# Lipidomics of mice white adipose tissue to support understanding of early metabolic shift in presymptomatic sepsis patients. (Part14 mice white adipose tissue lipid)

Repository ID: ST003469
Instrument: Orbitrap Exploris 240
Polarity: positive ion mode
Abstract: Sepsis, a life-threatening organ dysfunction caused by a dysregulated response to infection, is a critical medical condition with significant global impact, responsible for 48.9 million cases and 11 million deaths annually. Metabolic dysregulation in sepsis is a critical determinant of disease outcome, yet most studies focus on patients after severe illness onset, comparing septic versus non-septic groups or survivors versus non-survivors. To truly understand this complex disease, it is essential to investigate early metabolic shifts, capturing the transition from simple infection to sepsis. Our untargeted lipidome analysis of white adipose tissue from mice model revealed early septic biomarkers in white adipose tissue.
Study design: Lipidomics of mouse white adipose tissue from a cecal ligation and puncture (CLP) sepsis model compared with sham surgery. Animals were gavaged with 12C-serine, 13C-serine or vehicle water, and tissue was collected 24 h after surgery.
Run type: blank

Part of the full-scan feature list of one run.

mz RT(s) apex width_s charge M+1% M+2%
767.562 1177 7.6e4 20 - - -
830.610 1177 7.3e4 18 - - -
784.575 1177 6.7e4 7 - - -
855.970 1177 6.0e4 12 - - -
516.374 1177 5.5e4 25 - - -
788.681 1177 5.4e4 6 - - -
761.224 1177 4.8e4 5 - - -
734.528 1177 6.9e4 7 - - -
757.554 1177 5.6e4 6 - - -
262.050 1177 5.1e4 20 - - -
559.424 1177 4.9e4 11 - - -
543.842 1178 6.6e4 14 - - -
643.820 1178 6.1e4 11 - - -
920.558 1178 5.6e4 5 - - -
477.302 1178 4.7e4 5 - - -
617.385 1178 4.7e4 14 - - -
794.581 1179 7.3e4 17 - - -
865.529 1179 6.3e4 28 - - -
953.582 1179 6.2e4 90 - - -
785.577 1179 5.4e4 4 - - -
786.575 1179 8.1e4 7 - - -
691.506 1179 6.9e4 20 - - -
659.480 1179 6.7e4 40 - - -
824.604 1179 6.3e4 11 - - -
571.429 1179 5.5e4 9 - - -
833.605 1179 5.3e4 5 - - -
251.000 1179 4.9e4 18 - - -
759.674 1180 7.4e4 5 - - -
965.714 1180 6.2e4 12 - - -
754.552 1180 5.7e4 7 - - -
595.371 1180 4.9e4 11 - - -
624.138 1181 7.7e4 7 - - -
682.514 1181 7.4e4 7 - - -
673.414 1181 5.7e4 8 - - -
744.653 1181 5.1e4 14 - - -
728.534 1181 5.0e4 7 - - -
587.868 1181 4.8e4 18 - - -
601.472 1181 4.7e4 10 - - -
796.582 1182 9.7e4 5 - - -
934.028 1182 6.5e4 23 - - -
879.645 1182 6.4e4 7 - - -
670.242 1182 5.8e4 14 - - -
653.407 1182 5.8e4 11 - - -
609.881 1182 5.7e4 7 - - -
1008.731 1182 5.7e4 14 - - -
757.648 1182 5.3e4 34 - - -
979.764 1182 5.1e4 5 - - -
914.012 1182 4.9e4 6 - - -
529.332 1182 4.8e4 5 - - -
643.151 1183 7.5e4 26 - - -
792.572 1183 6.6e4 6 - - -
565.855 1183 5.4e4 12 - - -
876.637 1183 5.4e4 10 - - -
719.535 1183 5.3e4 11 - - -
1014.752 1183 5.3e4 9 - - -
836.958 1183 1.1e5 9 - - -
699.515 1183 6.4e4 5 - - -
656.495 1183 6.1e4 27 - - -
425.364 1183 5.8e4 62 - - -
508.457 1183 5.7e4 21 - - -
529.414 1183 5.1e4 5 - - -
1100.811 1183 5.0e4 6 - - -
1188.378 1183 4.9e4 6 - - -
795.583 1184 6.8e4 7 - - -
408.368 1185 1.2e5 276 - - -
602.448 1185 1.1e5 200 - - -
731.037 1185 8.5e4 17 - - -
838.615 1185 7.3e4 16 - - -
554.427 1185 6.4e4 66 - - -
556.860 1185 5.9e4 7 - - -
700.521 1185 4.9e4 7 - - -
826.607 1185 4.8e4 5 - - -
617.466 1185 9.9e4 23 - - -
856.637 1185 8.4e4 122 - - -
972.721 1185 6.7e4 12 - - -
553.407 1185 5.5e4 20 - - -
237.083 1185 4.7e4 6 - - -
898.667 1186 7.4e4 93 - - -
788.679 1186 7.1e4 5 - - -
1130.335 1186 6.3e4 13 - - -
894.662 1186 6.1e4 19 - - -
934.679 1186 5.7e4 5 - - -
568.348 1186 5.1e4 28 - - -
460.365 1186 5.0e4 8 - - -
277.910 1187 1.2e5 132 - - -
821.603 1187 7.7e4 9 - - -
757.555 1187 7.0e4 5 - - -
571.430 1187 5.2e4 9 - - -
516.374 1187 4.8e4 24 - - -
811.603 1187 9.9e4 31 - - -
624.472 1187 4.9e4 5 - - -
760.551 1188 1.5e5 4 - - -
659.481 1188 5.3e4 5 - - -
818.277 1188 8.2e4 33 - - -
799.587 1188 7.1e4 3 - - -
993.742 1188 6.9e4 23 - - -
809.592 1188 6.6e4 7 - - -
652.412 1188 6.2e4 23 - - -
953.041 1188 5.8e4 8 - - -
628.195 1188 4.9e4 5 - - -
631.895 1188 4.8e4 3 - - -
379.917 1188 4.8e4 4 - - -
628.464 1189 7.3e4 72 - - -
779.581 1189 6.3e4 3 - - -
436.261 1189 5.9e4 45 - - -
363.311 1189 5.8e4 22 - - -
736.207 1189 5.4e4 9 - - -
551.345 1189 5.1e4 5 - - -
362.369 1189 4.9e4 11 - - -
756.555 1189 4.8e4 4 - - -
406.389 1189 4.7e4 16 - - -
832.607 1190 1.2e5 13 - - -
869.647 1190 9.5e4 117 - - -
1030.431 1190 6.9e4 5 - - -
557.348 1190 6.0e4 8 - - -
832.240 1190 4.7e4 7 - - -
439.382 1190 6.5e4 77 - - -
1048.802 1190 5.9e4 11 - - -
639.659 1190 5.7e4 28 - - -
793.579 1191 8.8e4 9 - - -
914.347 1191 8.0e4 62 - - -
604.791 1191 6.1e4 15 - - -
972.721 1191 6.1e4 5 - - -
735.537 1191 4.8e4 8 - - -
759.902 1192 1.2e5 9 - - -
801.589 1192 1.0e5 3 - - -
377.326 1192 6.6e4 106 - - -
543.341 1192 1.0e5 5 2 53 -
746.561 1192 9.7e4 77 - - -
834.616 1192 6.3e4 8 - - -
745.880 1192 6.2e4 6 - - -
549.918 1192 5.8e4 5 - - -
965.714 1193 6.1e4 20 - - -
1129.833 1193 5.5e4 9 - - -
356.909 1193 5.3e4 45 - - -
673.494 1193 5.2e4 23 - - -
1068.647 1193 4.8e4 13 - - -
369.429 1194 5.4e4 36 - - -
859.627 1194 5.3e4 10 - - -
732.447 1194 5.1e4 14 - - -
847.618 1194 8.1e4 3 - - -
956.708 1194 7.8e4 67 - - -
1071.791 1194 6.9e4 27 - - -
759.673 1194 6.8e4 7 - - -
665.460 1194 6.5e4 22 - - -
379.917 1194 5.7e4 42 - - -
833.606 1195 8.2e4 14 - - -
477.302 1195 5.1e4 9 - - -
541.451 1195 5.1e4 10 - - -
617.886 1195 5.0e4 7 - - -
675.509 1196 6.4e4 18 - - -
784.574 1196 6.2e4 26 - - -
864.639 1196 6.0e4 4 - - -
742.674 1196 5.8e4 24 - - -
579.362 1196 5.2e4 9 - - -
692.838 1196 4.7e4 4 - - -
820.602 1196 7.3e4 10 - - -
754.553 1196 6.3e4 4 - - -
1100.813 1196 5.7e4 18 - - -
740.555 1197 1.3e5 6 - - -
786.576 1197 9.2e4 16 - - -
573.359 1197 6.7e4 9 - - -
766.562 1197 5.9e4 12 - - -
601.472 1197 5.8e4 12 - - -
862.622 1197 5.2e4 7 - - -
585.109 1197 5.1e4 5 - - -
789.080 1197 4.8e4 4 - - -
849.629 1197 4.7e4 5 - - -
835.619 1198 8.7e4 21 - - -
800.717 1198 5.8e4 6 - - -
251.185 1198 5.7e4 17 - - -
774.900 1198 5.6e4 7 - - -
898.168 1198 1.2e5 16 - - -
513.322 1198 6.9e4 83 - - -
659.481 1198 5.3e4 5 - - -
529.332 1198 5.2e4 5 - - -
762.561 1198 5.1e4 7 - - -
1080.795 1198 4.9e4 9 - - -
300.202 1198 4.8e4 13 - - -
788.578 1199 7.9e4 11 - - -
726.533 1199 7.5e4 14 - - -
760.057 1199 6.0e4 4 - - -
559.425 1199 5.6e4 19 - - -
909.555 1199 5.4e4 19 - - -
914.679 1200 7.0e4 6 - - -
691.507 1200 6.8e4 22 - - -
731.036 1200 6.5e4 5 - - -
1008.731 1200 6.2e4 7 - - -
1130.336 1200 5.9e4 8 - - -
593.442 1200 4.8e4 6 - - -
535.335 1200 6.6e4 11 - - -
1020.766 1200 5.3e4 9 - - -
311.930 1201 8.9e4 188 - - -
780.574 1201 6.7e4 8 - - -
799.586 1201 6.0e4 7 - - -
521.830 1201 5.9e4 12 - - -
604.456 1201 5.7e4 24 - - -
934.678 1201 5.2e4 5 - - -
578.437 1202 6.8e4 32 - - -
1043.773 1202 6.7e4 14 - - -
